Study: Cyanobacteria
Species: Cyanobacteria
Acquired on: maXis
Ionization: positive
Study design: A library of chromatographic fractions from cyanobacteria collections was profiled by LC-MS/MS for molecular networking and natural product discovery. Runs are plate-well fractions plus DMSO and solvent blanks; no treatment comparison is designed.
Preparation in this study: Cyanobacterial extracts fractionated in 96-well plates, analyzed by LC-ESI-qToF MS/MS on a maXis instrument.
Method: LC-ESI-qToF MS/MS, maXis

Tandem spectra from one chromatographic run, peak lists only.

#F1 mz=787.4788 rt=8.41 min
mz,intensity
97.1002,53
163.0572,51
163.0775,52
164.1187,35
169.0974,39
226.9504,41
251.1345,39
300.1640,55
301.2097,40
313.2801,44
316.9829,37
347.1881,49
361.2317,45
378.9071,42
430.9076,51
452.3098,36
459.2870,38
475.2091,38
515.9007,35
523.6146,35
534.9427,42
541.3467,47
547.2392,37
551.4516,39
571.3803,43
610.9650,45
625.4259,98
626.4390,83
650.4481,49
656.7679,39
701.4138,36
730.2533,41
754.9633,36
769.4633,53
785.3800,38
787.4800,999

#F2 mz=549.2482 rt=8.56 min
mz,intensity
117.0669,50
121.0979,47
155.9784,50
181.0985,68
199.0964,75
210.8958,46
211.1010,42
219.1343,43
226.0829,46
226.1457,46
243.1586,42
264.1644,48
271.1423,62
287.1455,58
288.1549,48
295.2423,48
309.1818,48
363.1525,45
393.1596,43
436.2254,82
450.2033,43
461.2035,49
462.2635,45
466.1877,44
477.2218,59
479.2474,48
482.2935,47
485.2791,43
511.3753,47
520.2050,93
521.2541,156
522.2547,80
533.2305,53
547.3648,76
547.6851,63
549.2466,999

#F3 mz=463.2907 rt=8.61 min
mz,intensity
166.0777,714
169.0794,714
197.1219,874
200.1459,660
266.1875,624
288.9231,838
314.1122,749
318.0790,803
323.1681,624
336.2101,714
341.1843,749
346.1877,767
353.1885,927
359.9345,714
373.2758,999
374.8772,624
375.3012,642
393.2118,642
393.3066,803
397.1884,767
424.2504,838
427.2401,696
442.4508,642
452.2889,999
460.3799,678
460.7686,892
460.9095,642
461.3065,571

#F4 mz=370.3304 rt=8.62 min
mz,intensity
109.0998,53
132.1011,999
133.1036,40
141.1182,39
141.1608,48
141.9517,41
173.0755,44
189.0825,34
201.0312,47
208.8637,36
225.9520,43
227.1293,44
238.1207,40
239.2409,115
240.2434,41
288.9234,37
293.1575,41
297.7212,38
301.2482,49
311.1494,46
313.1061,39
321.1822,40
324.3232,85
325.3264,114
328.2223,47
338.3524,34
347.1553,39
352.3201,67
353.3181,39
355.0578,50
367.1985,37
368.4326,62
370.3343,242

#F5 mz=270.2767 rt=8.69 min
mz,intensity
117.9343,74
135.0035,120
155.0836,92
155.1098,76
159.0235,63
159.0661,87
176.7920,67
206.9690,69
252.1889,71
253.2077,92
268.2531,89
270.2782,999

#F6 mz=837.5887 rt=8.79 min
mz,intensity
165.1352,78
174.0193,95
183.1388,80
201.1326,76
265.9668,78
305.2058,93
313.2133,76
322.2100,91
325.1642,85
387.2593,95
402.1662,97
437.1998,101
443.1689,78
455.2695,128
474.2987,105
511.2822,105
533.3698,105
537.3118,80
583.2448,246
585.3235,80
589.2836,81
640.2603,87
648.4500,80
699.3284,83
701.1349,81
743.3548,78
766.6681,80
770.3594,83
771.4852,130
818.3154,80
833.4592,134
833.5884,93
834.6327,97
835.3242,91
835.5514,109
837.5867,999

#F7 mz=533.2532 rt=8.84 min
mz,intensity
105.0710,38
119.0873,43
126.8932,54
133.0684,46
147.1100,43
148.0917,50
166.0929,40
241.0158,40
315.2062,48
318.2560,40
351.1784,39
394.2263,40
419.1815,59
420.2435,40
432.2443,40
435.2539,134
444.2060,41
445.2050,67
447.2084,90
461.2738,101
474.2394,117
475.2340,55
476.2418,41
504.2088,57
505.2628,47
507.2699,111
508.2787,70
518.2287,40
519.2328,39
520.2462,49
528.0090,40
530.3367,45
530.8163,43
531.2721,39
531.3413,81
533.2531,999

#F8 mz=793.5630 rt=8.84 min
mz,intensity
75.9125,72
149.1253,84
158.0161,90
162.0496,78
201.1238,88
203.1698,98
226.9491,160
257.2426,76
266.1157,80
313.2710,139
317.9117,92
329.2427,76
343.2899,78
348.1749,74
351.9509,92
383.3051,84
423.3238,86
453.9489,90
465.2439,102
491.2149,98
516.9042,104
522.5914,74
523.8372,74
535.2756,100
552.5032,86
579.2998,102
592.3837,78
601.2184,76
640.3398,86
665.2822,76
709.2998,78
717.9664,104
789.4089,96
790.4855,80
790.5392,98
793.5591,999

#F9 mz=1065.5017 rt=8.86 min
mz,intensity
533.2529,999
533.5500,13
533.7311,13
534.2572,358
535.2659,326
536.2726,89
537.2808,19

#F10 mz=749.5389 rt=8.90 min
mz,intensity
189.0961,64
209.0766,41
255.1757,50
271.1400,51
303.1511,47
307.2401,51
311.2793,37
313.2700,49
319.2304,45
323.1649,42
325.2111,38
345.2480,52
347.1478,55
389.1930,50
425.2599,50
429.3907,58
437.1836,44
466.2409,42
466.5373,102
467.5344,35
470.1341,44
524.3397,46
559.4408,48
579.2342,116
580.2521,57
610.1556,50
611.1233,46
683.4291,42
711.2165,39
715.4426,43
735.4755,53
739.8054,43
746.8450,34
747.4007,34
747.4364,70
749.5405,999

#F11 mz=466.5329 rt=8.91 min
mz,intensity
141.9564,32
181.0708,27
191.1736,34
242.2810,108
270.3049,58
282.8893,34
283.0198,27
327.2350,33
328.2367,28
421.3329,41
449.3649,32
450.2851,28
450.7372,49
463.2074,29
463.2931,27
463.4005,22
466.5329,999

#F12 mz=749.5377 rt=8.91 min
mz,intensity
121.0610,73
247.1608,93
270.0693,78
293.1643,80
300.9718,64
306.1365,73
311.1353,80
322.1352,82
333.1990,71
335.1018,78
345.2406,89
350.9033,71
363.1971,77
377.2165,69
391.2807,68
401.2570,66
419.2233,69
426.2373,77
438.2662,66
466.5410,68
467.5224,68
510.4234,80
549.3511,68
579.2390,78
579.9433,77
580.2277,96
611.1577,78
613.1866,94
615.3719,78
636.3738,75
667.3903,69
690.5876,68
703.3375,89
745.5797,75
746.5116,84
749.5360,999

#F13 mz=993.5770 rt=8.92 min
mz,intensity
131.0843,95
203.1078,93
226.9584,125
268.1364,122
351.2315,97
354.1357,103
362.2306,110
362.9014,93
363.0796,103
406.1357,93
455.2614,114
477.1495,127
478.1517,101
479.1634,127
522.2953,125
531.2120,93
543.2617,93
579.2429,103
644.4124,99
660.3705,116
665.4327,95
715.1976,97
731.3760,122
773.0693,112
865.5010,173
866.4950,239
868.8169,101
905.5259,106
917.5168,144
923.5173,127
947.5352,315
948.2517,99
948.5266,304
975.5582,144
976.5789,99
993.5764,999

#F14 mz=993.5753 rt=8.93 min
mz,intensity
259.0754,93
281.9357,91
341.2651,84
347.0819,135
363.1133,100
466.5460,110
477.1650,126
538.8306,89
549.1913,84
575.2645,86
655.4324,86
659.3583,182
660.3693,126
661.3668,133
773.4891,126
786.4357,94
825.4531,89
826.4626,108
828.4758,122
865.4893,220
865.5651,101
866.5007,108
905.5129,115
906.5363,191
923.5338,103
947.5256,659
947.6501,87
948.5350,245
949.5468,185
950.5524,101
959.5984,96
961.9305,86
975.5705,187
989.5588,100
991.6299,119
993.5750,999

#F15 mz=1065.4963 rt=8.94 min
mz,intensity
311.2017,29
314.1721,23
332.9117,21
354.1279,20
379.1552,23
409.2377,25
421.1461,28
461.1359,23
483.7426,21
502.2182,32
507.2666,23
533.1608,27
533.2532,405
534.2577,265
535.2679,999
535.3342,40
535.3665,41
536.2715,297
537.2776,55
551.2836,21
579.2432,21
581.2471,21
594.3868,23
620.2540,21
677.3657,21
700.3688,23
706.1662,24
720.3372,22
729.1030,24
779.7901,25
799.4542,22
801.5096,27
806.1255,23
994.3104,22
994.5615,24
995.5848,21

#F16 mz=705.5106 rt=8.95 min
mz,intensity
107.9695,36
109.0975,38
164.0651,42
175.0656,37
216.9188,39
226.9520,51
233.0674,36
233.1282,46
247.2386,38
287.1089,39
302.2087,42
312.1819,39
357.1830,36
362.9174,69
365.2135,37
370.2285,36
381.9350,44
396.2763,38
413.2697,38
430.9164,55
432.3108,39
437.1537,40
439.3036,37
484.3640,38
516.2713,41
581.3524,49
600.4187,53
637.4024,39
660.4453,37
667.4097,42
672.8918,42
701.4294,39
701.5016,42
702.5018,54
703.3514,50
705.5125,999

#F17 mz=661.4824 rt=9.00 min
mz,intensity
107.0038,46
140.0301,47
144.0913,48
171.1014,49
195.1262,61
196.0754,50
211.1160,51
215.0848,39
253.8798,46
268.3187,39
291.2009,50
303.1334,56
326.3100,63
346.1728,38
359.2136,38
361.2383,55
363.2157,51
365.2061,43
378.9188,47
388.2547,53
449.1998,40
456.8329,94
457.8646,45
474.1425,54
482.2509,46
505.1842,46
506.2539,42
509.2408,43
523.8014,46
533.4616,48
557.2579,43
579.4011,45
629.3782,39
641.4643,42
657.5385,57
661.4833,999

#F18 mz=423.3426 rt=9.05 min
mz,intensity
141.1274,52
148.9966,34
157.0519,38
173.0752,52
193.1239,51
196.1255,32
199.1726,37
218.9207,36
223.1273,34
225.0729,42
247.1447,47
268.0578,41
279.1353,33
288.9226,106
291.7343,30
300.1294,41
300.2743,41
319.7030,40
339.1440,35
352.1529,37
368.2093,49
379.1860,43
384.2958,30
401.2444,30
402.6969,48
423.3426,999

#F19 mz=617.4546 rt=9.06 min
mz,intensity
173.0831,57
213.1305,50
216.9217,55
235.0894,55
237.0772,79
293.1400,54
313.2659,55
314.2671,47
319.1696,43
346.2430,54
380.2448,48
391.1935,48
469.2835,57
483.3659,58
499.3362,51
501.7586,69
513.3631,55
533.3694,58
536.9746,48
549.3456,52
573.3801,52
614.3370,50
614.4311,52
614.5103,54
615.1685,54
615.3414,44
615.4784,48
615.5734,69
617.4595,999

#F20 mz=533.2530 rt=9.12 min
mz,intensity
109.0683,40
206.0281,39
218.0546,38
264.1551,51
279.2017,41
305.1533,46
331.1995,55
362.9234,44
368.7975,41
414.0387,45
417.2151,38
418.2124,38
420.1888,40
435.2505,78
446.2078,39
448.2237,44
459.2099,66
460.2270,78
461.2618,185
463.2964,37
463.7849,40
471.7943,38
474.2365,70
475.2075,42
475.2366,43
491.2302,38
492.8239,45
504.2105,51
505.2533,82
507.2788,41
512.8174,43
513.3764,39
520.2539,58
530.4451,39
531.3357,72
533.2520,999

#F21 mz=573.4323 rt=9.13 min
mz,intensity
137.1271,39
139.0754,34
140.1431,41
177.1125,35
181.0517,39
190.1180,38
205.0950,45
245.0060,46
273.2574,42
282.8820,43
305.2263,36
313.2729,43
333.1983,35
345.0957,34
353.7831,37
390.2295,37
398.1881,52
402.8325,35
405.1688,32
405.9223,35
406.9335,40
468.3094,32
489.2867,40
494.5531,33
495.7621,40
511.3311,32
526.3412,39
539.8377,45
543.0101,47
554.3763,35
570.3101,46
570.3876,41
571.2959,39
571.3684,57
571.5655,34
573.4287,999

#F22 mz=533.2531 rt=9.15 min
mz,intensity
105.0672,46
159.0615,39
181.0574,38
234.2239,37
272.1470,38
327.2242,54
402.3621,40
403.1969,37
405.3419,39
421.2266,36
434.2481,37
436.2518,37
445.2375,115
447.2104,66
448.2239,41
451.1006,36
459.2207,50
460.2202,110
461.2284,80
461.2683,137
462.2349,82
462.2594,74
474.2378,138
477.2851,41
490.2398,61
505.2556,146
506.2495,68
518.2366,77
518.3047,47
519.2340,37
520.2368,46
530.3041,38
530.3934,53
531.1707,48
531.3326,45
533.2524,999

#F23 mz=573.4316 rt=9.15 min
mz,intensity
156.1356,22
187.0081,22
201.0424,22
226.9493,25
235.1064,25
235.1660,29
237.0928,24
247.2077,21
249.1800,23
262.1280,20
283.9581,25
288.1829,25
371.9506,21
391.1783,26
407.3279,24
442.3172,24
499.4215,21
504.3754,19
525.3063,31
525.3701,23
556.3802,22
570.1115,19
570.3224,42
570.4003,21
571.2996,28
571.3688,58
571.4191,21
573.4316,999

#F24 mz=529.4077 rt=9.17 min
mz,intensity
111.0404,97
156.9897,81
159.1191,71
210.1109,71
229.0680,62
256.0187,66
261.1009,73
279.1888,67
285.1465,93
285.1767,74
290.9328,78
293.2800,67
321.1712,71
333.1625,86
333.9549,66
349.2050,97
366.2301,85
405.2495,73
416.2332,80
432.2386,83
443.3189,81
444.1942,66
446.2521,80
446.6726,114
461.2674,107
466.3051,76
473.2331,73
484.3470,73
490.2417,66
504.2410,64
518.2365,76
526.2827,164
526.6800,64
527.2996,123
527.3699,73
529.4084,999

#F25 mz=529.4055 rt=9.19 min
mz,intensity
121.0587,19
125.0882,18
130.0403,22
133.9757,21
150.1236,22
158.9734,19
177.0569,19
211.1439,21
226.9539,19
247.0353,22
256.8983,20
273.1819,19
306.8421,25
311.7003,21
313.1850,18
321.8669,17
325.0742,18
353.1321,23
360.2402,19
391.3274,17
419.2309,17
430.2277,19
446.2349,17
459.3467,20
474.2594,23
493.8587,18
495.3282,21
502.3295,27
505.2601,18
509.3126,25
518.2357,22
521.8671,22
526.2806,48
526.3243,18
527.2841,46
529.4062,999

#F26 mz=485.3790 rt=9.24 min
mz,intensity
174.1374,36
179.0729,39
259.2773,34
278.0791,41
279.9142,47
329.1602,41
335.7650,40
372.2307,49
435.2295,35
441.2948,33
442.0700,43
451.0622,36
465.1281,38
467.3715,39
482.2578,36
482.5378,35
483.2394,79
483.5178,47
483.5499,35
485.3796,999

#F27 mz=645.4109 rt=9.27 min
mz,intensity
80.0141,74
169.0457,65
183.0553,81
205.0867,83
213.1626,67
224.1305,85
245.1714,87
261.1169,85
305.1363,65
327.1549,105
328.1931,68
357.1795,76
358.1732,74
359.1194,74
363.2234,68
370.1139,89
370.2120,81
374.7924,80
375.1841,142
376.1886,87
393.1724,72
510.7647,76
517.3531,89
555.8353,72
587.3042,85
632.4529,83
639.3339,72
642.4003,78
642.9726,68
643.3466,133
643.4222,111
643.4823,80
645.4088,999

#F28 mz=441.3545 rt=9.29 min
mz,intensity
187.1685,74
195.1150,58
226.9491,62
239.0796,79
239.8989,57
271.1134,57
307.9728,58
313.2062,51
313.2766,69
315.1747,72
319.2158,65
361.2459,62
368.1407,52
405.0049,61
406.2114,75
437.2246,52
438.2340,100
438.3532,55
439.2279,61
439.2906,57
439.3497,58
441.3539,999

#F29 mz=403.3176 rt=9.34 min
mz,intensity
104.9651,66
146.0715,92
161.9991,67
265.1656,69
265.9669,71
280.8006,77
312.2981,69
357.1708,171
403.3159,999

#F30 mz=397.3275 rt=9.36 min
mz,intensity
160.0041,30
231.0808,41
304.8722,29
323.2899,25
332.0155,26
354.7726,36
356.2699,27
379.1205,25
380.3500,27
395.4451,28
395.8251,32
397.3289,999

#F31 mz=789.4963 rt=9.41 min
mz,intensity
135.0815,21
158.9658,26
185.1020,22
201.9321,19
205.0979,20
216.9188,23
226.9534,35
229.1401,21
235.0894,21
252.8849,20
267.9177,22
272.1794,21
305.1812,23
312.1573,19
313.2705,24
357.3034,21
389.2827,19
430.9152,19
443.4055,19
443.4391,24
452.3266,22
468.3009,18
468.5680,20
511.3448,20
574.4196,19
589.4039,19
627.1579,21
627.4485,80
628.4530,32
629.4447,19
630.1221,28
630.5419,21
755.4445,21
759.0977,23
786.5901,60
789.4966,999

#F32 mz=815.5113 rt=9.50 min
mz,intensity
131.0658,44
215.1838,48
220.9503,34
227.1288,35
283.0661,38
310.2330,39
311.9180,38
319.0483,38
320.1620,38
337.1372,37
343.2162,40
353.2691,55
354.2698,44
355.2970,36
362.9195,35
369.2180,36
388.8545,38
431.2766,34
459.2823,41
533.2679,42
540.9156,44
567.4473,39
573.4274,38
591.5003,44
628.4142,47
653.4602,87
654.4523,60
679.8951,37
687.4827,38
687.8376,40
715.4515,37
799.4251,35
812.4774,47
812.9654,35
813.5558,55
815.5099,999

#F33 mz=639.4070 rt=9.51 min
mz,intensity
134.0931,47
135.0027,59
156.1353,42
170.0666,46
188.0434,73
210.1134,46
211.1996,46
216.1220,56
220.9296,40
226.9455,84
251.1154,45
254.1365,62
273.1948,48
319.1763,56
347.1729,44
347.2434,49
394.4121,42
404.9284,46
416.2081,46
421.2461,42
429.3938,50
462.3029,47
471.2211,47
476.3331,47
505.3939,45
560.8480,46
569.3047,61
577.3040,42
582.2834,45
594.3910,48
621.3641,46
636.4198,45
637.2714,45
637.3677,46
637.4191,158
639.4056,999

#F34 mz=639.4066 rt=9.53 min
mz,intensity
158.9560,34
171.0572,42
176.0884,41
186.1001,33
210.9975,42
258.2017,52
261.1910,41
265.9539,41
267.1334,35
303.2168,50
313.3050,33
323.3472,33
362.2720,39
381.1773,36
391.9856,36
437.1840,37
463.3845,37
479.2009,34
483.3139,45
491.1868,38
505.8379,38
511.3453,35
523.0095,36
553.2952,35
562.3960,42
569.3217,42
603.8773,45
610.4539,45
620.4422,40
629.3087,35
631.4125,35
635.4098,35
636.4086,37
637.3651,71
637.7851,49
639.4084,999

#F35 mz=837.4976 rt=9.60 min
mz,intensity
81.9754,97
131.0840,97
155.0850,87
171.0648,93
200.9517,85
216.1367,87
226.9523,385
245.1056,81
277.1766,83
283.2000,83
294.9335,83
301.2163,85
314.2798,99
349.2005,300
362.9318,89
414.2209,83
430.9129,123
439.1615,83
499.8920,83
511.2885,159
519.2283,97
529.2813,85
553.2543,83
564.8758,83
566.8916,105
581.2609,173
581.3232,97
583.2588,155
584.2714,109
634.8640,117
661.4573,242
662.4750,95
702.8597,91
803.4426,89
835.6879,101
837.4960,999

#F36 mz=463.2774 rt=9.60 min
mz,intensity
111.0394,158
184.8880,162
221.1604,170
224.1212,170
270.2486,146
309.3712,162
318.2418,190
393.2069,400
394.2113,174
447.2778,154
458.2166,142
460.7893,206
461.1610,150
461.2551,158
461.2997,198
461.3751,174
463.2768,999

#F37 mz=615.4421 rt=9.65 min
mz,intensity
181.0652,78
193.0963,63
240.1579,68
252.8786,75
275.1956,65
279.0223,70
285.2471,78
312.2980,68
332.2039,71
336.2391,75
350.1836,70
357.1342,68
371.9655,63
393.1999,60
394.2069,65
394.2504,65
415.2426,83
480.7703,94
490.4324,80
506.2718,78
545.2901,63
569.3032,65
596.9029,63
606.2856,77
611.9197,73
613.3371,191
613.5505,60
615.4413,999

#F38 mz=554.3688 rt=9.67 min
mz,intensity
152.0563,74
240.2719,65
245.1338,68
278.2116,71
287.1393,60
296.0231,65
313.2765,60
347.1917,59
357.2131,66
368.1634,68
377.2274,72
388.2466,63
417.2364,219
420.2094,63
430.3391,83
490.9789,86
518.4081,60
533.5119,71
543.3768,86
551.2602,113
551.3539,484
551.4795,65
551.6361,81
551.7366,71
551.8945,240
552.2762,104
552.3593,154
552.6191,66
552.8171,74
554.3689,999

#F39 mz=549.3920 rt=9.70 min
mz,intensity
123.1150,320
124.0819,307
129.0662,275
135.1163,672
141.0873,275
175.1527,346
181.1001,250
185.1049,288
210.1080,429
211.1102,295
223.0948,295
226.9582,314
237.1203,250
254.1400,307
262.9341,282
275.1462,275
276.1640,371
296.3282,275
297.1579,340
298.6763,307
310.3176,301
331.1976,256
355.2225,307
369.2644,275
371.1600,327
385.2682,250
388.7216,365
403.3325,282
448.3437,269
481.1939,282
481.3642,275
481.7573,314
530.3724,250
543.3818,314
547.3762,371
549.3860,999

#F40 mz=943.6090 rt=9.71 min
mz,intensity
158.9610,93
163.0750,83
217.0743,79
226.9497,159
242.8923,87
265.9538,87
270.3112,83
295.1234,87
298.2706,85
303.0711,89
314.2816,97
379.9269,79
404.9570,87
466.5414,83
469.1847,81
495.5899,79
502.2317,125
509.5959,89
523.3462,85
524.5991,79
561.4286,91
578.7404,81
632.4080,89
643.3815,83
685.3770,87
736.4089,89
741.9120,85
770.8622,155
809.8710,103
816.5742,85
835.9053,99
857.4197,83
938.6468,83
939.6718,121
940.5686,85
943.6106,999
